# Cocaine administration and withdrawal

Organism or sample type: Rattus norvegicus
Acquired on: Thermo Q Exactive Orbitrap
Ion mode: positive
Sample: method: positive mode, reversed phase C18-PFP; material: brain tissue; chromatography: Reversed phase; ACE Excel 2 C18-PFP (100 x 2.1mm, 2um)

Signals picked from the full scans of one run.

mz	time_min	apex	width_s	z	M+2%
745.1	3.04	5.2e4	4	-	-
781.7	3.04	4.6e4	5	-	-
628.5	3.04	4.2e4	3	-	-
762.5	3.04	4.2e4	1	-	-
616.2	3.04	4.1e4	3	-	-
559.9	3.04	3.6e4	3	-	-
922.8	3.04	3.2e4	6	-	-
673.4	3.04	1.5e5	4	-	-
765.9	3.04	9.0e4	4	-	-
756.9	3.04	7.1e4	4	-	-
597.1	3.04	6.8e4	1	-	-
692.6	3.04	6.1e4	1	-	-
703.8	3.04	4.9e4	6	-	-
759.0	3.04	4.9e4	4	-	-
678.5	3.04	4.2e4	4	-	-
503.3	3.04	4.1e4	2	-	-
705.1	3.04	4.0e4	2	-	-
986.1	3.04	3.9e4	3	-	-
751.8	3.04	3.6e4	4	-	-
593.2	3.04	3.3e4	12	-	-
765.2	3.05	9.8e4	6	-	-
614.3	3.05	9.1e4	3	-	-
897.5	3.05	8.5e4	3	-	-
789.1	3.05	7.0e4	6	-	-
576.6	3.05	6.8e4	2	-	-
719.1	3.05	6.5e4	3	-	-
758.5	3.05	6.0e4	5	-	-
643.1	3.05	5.8e4	6	-	-
790.9	3.05	4.2e4	3	-	-
899.8	3.05	4.0e4	4	-	-
654.8	3.05	3.8e4	9	-	-
862.7	3.05	3.4e4	6	-	-
778.2	3.06	9.9e4	2	-	-
799.7	3.06	8.6e4	2	-	-
612.6	3.06	8.5e4	3	-	-
772.7	3.06	6.1e4	4	-	-
998.5	3.06	5.3e4	4	-	-
648.7	3.06	5.2e4	5	-	-
708.0	3.06	4.8e4	3	-	-
962.6	3.06	4.8e4	3	-	-
607.9	3.06	4.1e4	3	-	-
657.8	3.06	3.4e4	3	-	-
974.4	3.06	3.4e4	2	-	-
854.6	3.06	1.3e5	2	-	-
776.7	3.06	9.8e4	5	1	-
780.6	3.06	7.6e4	4	-	-
999.2	3.06	5.3e4	4	-	-
739.7	3.06	5.2e4	6	-	-
907.4	3.06	4.7e4	3	-	-
332.2	3.06	4.4e4	2	-	-
579.7	3.06	4.3e4	12	-	-
809.8	3.06	4.1e4	7	-	-
975.5	3.06	4.1e4	4	-	-
872.3	3.06	3.6e4	6	-	-
964.5	3.06	3.2e4	8	-	-
958.6	3.07	1.2e5	4	-	-
719.7	3.07	1.2e5	3	-	-
783.8	3.07	6.7e4	2	1	-
775.6	3.07	5.5e4	4	-	-
966.0	3.07	5.0e4	3	1	-
550.5	3.07	4.7e4	5	-	-
724.6	3.07	4.7e4	3	-	-
670.6	3.07	4.7e4	4	-	-
749.1	3.08	5.7e4	4	-	-
307.3	3.08	5.2e4	2	-	-
781.9	3.08	4.8e4	3	-	-
867.2	3.08	4.4e4	3	1	-
625.9	3.08	3.3e4	3	-	-
279.3	3.08	1.4e5	2	-	-
578.4	3.08	9.4e4	2	-	-
803.0	3.08	7.5e4	4	-	-
738.1	3.08	7.3e4	5	1	-
822.4	3.08	5.4e4	2	-	-
783.0	3.08	4.9e4	5	-	-
988.4	3.08	3.8e4	2	1	-
924.4	3.08	3.4e4	8	-	-
97.9	3.08	3.2e4	10	-	-
795.2	3.09	1.3e5	3	1	-
877.4	3.09	1.3e5	3	1	-
731.1	3.09	1.3e5	2	-	-
931.3	3.09	1.0e5	2	-	-
174.1	3.09	8.7e4	2	-	-
764.7	3.09	7.0e4	2	-	-
803.9	3.09	6.9e4	3	-	-
747.0	3.09	6.3e4	5	-	-
817.6	3.09	5.2e4	5	-	-
832.5	3.09	4.6e4	2	-	-
658.8	3.09	3.8e4	7	-	-
834.5	3.09	3.7e4	6	-	-
957.6	3.09	3.2e4	2	-	-
764.0	3.10	1.0e5	3	-	-
750.6	3.10	7.2e4	3	-	-
621.8	3.10	6.7e4	4	-	-
802.6	3.10	6.6e4	8	-	-
999.6	3.10	5.8e4	4	-	-
636.8	3.10	5.4e4	3	-	-
619.8	3.10	5.4e4	3	-	-
853.6	3.10	4.9e4	6	-	-
675.0	3.10	4.4e4	6	-	-
677.2	3.10	4.0e4	6	-	-
670.9	3.10	3.9e4	4	-	-
819.9	3.10	3.7e4	4	-	-
801.1	3.10	3.4e4	4	-	-
844.7	3.10	3.2e4	2	-	-
711.6	3.10	3.2e4	3	-	-
702.4	3.10	1.3e5	2	1	-
750.0	3.10	8.8e4	4	-	-
802.0	3.10	6.4e4	2	-	-
819.4	3.10	5.1e4	4	-	-
792.8	3.10	4.8e4	4	-	-
835.4	3.10	4.7e4	4	-	-
875.4	3.10	3.4e4	4	-	-
800.1	3.10	3.3e4	3	-	-
545.6	3.10	3.2e4	3	-	-
829.6	3.11	1.1e5	4	-	-
652.7	3.11	7.0e4	4	-	-
659.1	3.11	6.3e4	4	-	-
507.9	3.11	5.5e4	2	-	-
836.7	3.11	5.0e4	3	-	-
778.6	3.11	4.5e4	4	-	-
553.9	3.11	4.4e4	3	-	-
846.6	3.11	4.3e4	3	-	-
852.5	3.11	4.2e4	2	-	-
669.1	3.11	3.8e4	4	-	-
615.4	3.11	3.7e4	4	-	-
838.5	3.11	3.6e4	8	-	-
691.1	3.11	3.6e4	5	-	-
882.0	3.11	3.3e4	6	-	-
763.1	3.12	1.5e5	4	-	-
171.0	3.12	1.1e5	2	-	-
693.7	3.12	9.9e4	2	-	-
853.2	3.12	9.3e4	2	-	-
659.9	3.12	8.9e4	4	1	-
637.3	3.12	8.1e4	2	-	-
824.9	3.12	8.0e4	2	1	-
267.2	3.12	7.5e4	2	1	-
173.1	3.12	7.5e4	7	-	-
772.3	3.12	7.1e4	5	-	-
756.6	3.12	6.9e4	3	-	-
156.1	3.12	6.3e4	2	-	-
881.5	3.12	5.7e4	4	-	-
155.1	3.12	4.9e4	6	-	-
888.9	3.12	4.2e4	2	-	-
678.0	3.12	4.1e4	4	-	-
779.5	3.12	3.8e4	4	-	-
620.9	3.12	3.8e4	2	-	-
645.6	3.12	3.7e4	2	-	-
256.1	3.12	3.6e4	2	-	-
856.8	3.12	3.6e4	3	-	-
955.1	3.12	3.5e4	6	-	-
587.2	3.12	3.4e4	2	-	-
755.5	3.12	3.3e4	2	-	-
481.2	3.12	3.2e4	5	-	-
732.1	3.12	1.4e5	3	-	-
829.0	3.12	1.3e5	4	1	-
785.5	3.12	1.3e5	4	-	-
138.2	3.12	1.0e5	2	-	-
348.2	3.12	9.3e4	2	-	-
658.2	3.12	9.0e4	2	-	-
805.9	3.12	6.5e4	2	-	-
306.1	3.12	6.1e4	2	-	-
448.6	3.12	4.9e4	2	-	-
798.3	3.12	4.9e4	5	-	-
277.1	3.12	4.2e4	4	-	-
325.1	3.12	3.4e4	2	-	-
983.7	3.12	3.4e4	3	1	-
644.1	3.12	3.3e4	6	-	-
649.3	3.13	1.5e5	2	-	-
701.1	3.13	6.9e4	1	-	-
773.1	3.13	6.8e4	3	-	-
799.3	3.13	5.7e4	2	-	-
622.8	3.13	5.3e4	3	-	-
795.8	3.13	4.6e4	3	-	-
809.3	3.13	4.5e4	2	-	-
998.0	3.13	3.8e4	5	-	-
628.1	3.13	3.7e4	3	-	-
954.4	3.13	3.7e4	3	-	-
618.4	3.13	3.7e4	4	-	-
671.7	3.13	3.6e4	5	-	-
864.6	3.13	3.6e4	2	-	-
993.9	3.14	1.5e5	2	-	-
726.9	3.14	1.3e5	3	-	-
771.1	3.14	1.2e5	3	-	-
759.6	3.14	1.1e5	2	-	-
810.3	3.14	8.9e4	4	-	-
968.6	3.14	7.1e4	3	1	-
570.4	3.14	6.1e4	3	-	-
818.6	3.14	5.1e4	8	-	-
565.3	3.14	5.1e4	5	-	-
907.0	3.14	4.6e4	2	-	-
638.4	3.14	4.1e4	2	-	-
679.0	3.14	4.0e4	3	-	-
804.9	3.14	3.9e4	4	-	-
885.4	3.14	3.7e4	3	-	-
188.1	3.14	3.6e4	9	-	-
656.5	3.14	3.6e4	5	-	-
779.2	3.14	3.5e4	3	-	-
673.3	3.14	3.4e4	4	-	-
567.6	3.14	3.2e4	2	-	-
993.4	3.14	1.5e5	2	-	-
